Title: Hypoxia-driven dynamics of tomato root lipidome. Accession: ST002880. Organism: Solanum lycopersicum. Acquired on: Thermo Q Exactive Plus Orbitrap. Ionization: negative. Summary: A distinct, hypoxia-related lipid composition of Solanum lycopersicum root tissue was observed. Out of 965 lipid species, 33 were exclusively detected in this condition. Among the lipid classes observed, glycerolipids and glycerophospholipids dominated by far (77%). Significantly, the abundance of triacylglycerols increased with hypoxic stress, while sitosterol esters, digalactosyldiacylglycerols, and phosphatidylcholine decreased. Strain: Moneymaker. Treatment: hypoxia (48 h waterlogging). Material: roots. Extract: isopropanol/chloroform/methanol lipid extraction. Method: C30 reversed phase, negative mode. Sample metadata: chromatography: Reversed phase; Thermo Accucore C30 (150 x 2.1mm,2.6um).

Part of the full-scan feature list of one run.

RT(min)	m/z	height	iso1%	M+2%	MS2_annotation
2.58	133.9223	9.1e5	-	-
2.64	173.0810	7.3e5	6	-
2.66	144.9222	1.9e7	-	-
2.66	376.2705	5.2e5	22	-	C19H38NO6-
2.85	100.9321	5.4e6	-	-
2.85	337.2056	1.8e6	19	46
3.09	540.3306	3.7e6	28	5
3.09	173.9253	7.1e5	-	-
3.17	100.9321	5.3e6	-	-
3.22	452.2783	3.9e6	23	4	LPE 16:0, C21H44NO7P [M-H]-
3.22	381.2317	1.1e6	22	3
3.35	573.3901	2.4e6	28	7
3.35	444.1245	1.8e6	30	6
3.35	133.9223	8.8e5	-	-
3.38	117.9177	7.9e5	-	-
3.38	399.1267	6.6e5	29	6
3.46	425.2580	5.7e5	23	-
3.51	100.9321	5.1e6	-	-
3.51	485.3377	4.4e6	25	4
3.59	321.2104	7.1e5	16	4
3.59	265.1809	5.6e5	17	-	C16H25O3-
3.62	219.1749	1.5e7	16	1
3.67	100.9321	5.1e6	-	-
3.67	554.3461	9.2e5	29	6
3.81	117.9177	6.4e5	-	-
3.83	100.9245	5.2e5	-	-
3.86	466.2937	1.0e6	26	5	LPE 17:0, C22H46NO7P [M-H]-
3.91	212.9103	1.9e6	-	-
3.91	199.8503	1.2e6	23	-
3.91	145.9300	1.0e6	-	-
3.94	303.8984	1.1e6	24	-
3.99	189.9203	1.5e6	-	-
4.01	144.9222	1.8e7	-	-
4.01	100.9321	5.8e6	-	-
4.04	117.9177	7.4e5	-	-
4.07	133.9223	8.9e5	-	-
4.12	156.9799	1.2e6	4	12
4.25	100.9321	6.0e6	-	-
4.25	133.9223	8.8e5	-	-
4.25	101.9323	8.3e5	-	-
4.25	117.9177	7.7e5	-	-
4.25	160.9728	6.5e5	-	-
4.28	159.9777	7.8e5	-	-
4.33	422.1403	2.1e6	28	5
4.33	377.1425	1.3e6	21	-
4.36	271.2279	1.6e6	19	2
4.44	113.9249	1.1e6	-	-
4.60	133.9223	8.2e5	-	-
4.63	117.9177	6.4e5	-	-
4.85	117.9177	6.5e5	-	-
4.88	133.9223	7.8e5	-	-
5.01	113.9249	1.1e6	-	-
5.25	144.9222	1.7e7	-	-
5.25	101.9323	7.3e5	-	-
5.28	117.9177	6.7e5	-	-
5.36	112.9842	1.9e7	-	-
5.49	117.9177	6.7e5	-	-
5.52	100.9321	6.3e6	-	-
5.52	258.9007	2.5e6	-	-
5.52	134.8934	1.3e6	-	-
5.52	200.8581	1.2e6	-	-
5.52	133.9223	8.8e5	-	-
5.54	158.9744	3.6e7	3	3
5.54	379.1581	4.4e6	23	2
5.54	159.9745	4.2e6	9	1
5.54	156.9799	1.9e6	3	13
5.54	113.9248	1.2e6	-	-
5.54	259.9006	6.2e5	-	-
5.54	339.2328	5.8e5	-	-
5.57	424.1559	3.3e6	29	-
5.57	279.2329	1.2e6	18	-
5.57	325.2384	5.5e5	18	-	C19H33O4-
5.62	112.9842	2.0e7	-	-
5.65	100.9245	5.3e5	-	-
5.73	118.9228	9.1e5	-	-
5.76	100.9321	5.4e6	-	-
5.76	133.9223	8.5e5	-	-
5.94	117.9177	5.8e5	-	-
6.02	448.1559	5.4e5	31	6
6.20	100.9321	4.9e6	-	-
6.20	113.9249	1.1e6	-	-
6.31	762.4353	7.9e5	48	11	PC 32:8, C40H64NO8P [M+HCOO]-
6.34	149.9357	1.0e6	-	-
6.50	117.9177	6.2e5	-	-
6.57	100.9321	4.8e6	-	-
6.81	158.9744	4.0e7	3	3
6.81	355.1582	6.2e6	19	2
6.81	100.9321	5.6e6	-	-
6.81	159.9745	4.5e6	9	1
6.81	400.1558	3.2e6	26	-
6.81	156.9800	2.0e6	3	12
6.81	113.9248	1.1e6	-	-
6.81	133.9223	8.2e5	-	-
6.81	339.2329	7.5e5	25	-
6.81	101.9323	6.8e5	-	-
6.81	514.1330	6.1e5	42	12
6.81	117.9177	5.9e5	-	-
6.89	117.9177	5.3e5	-	-
6.97	112.9842	2.2e7	-	-
7.08	426.1716	2.0e6	34	4
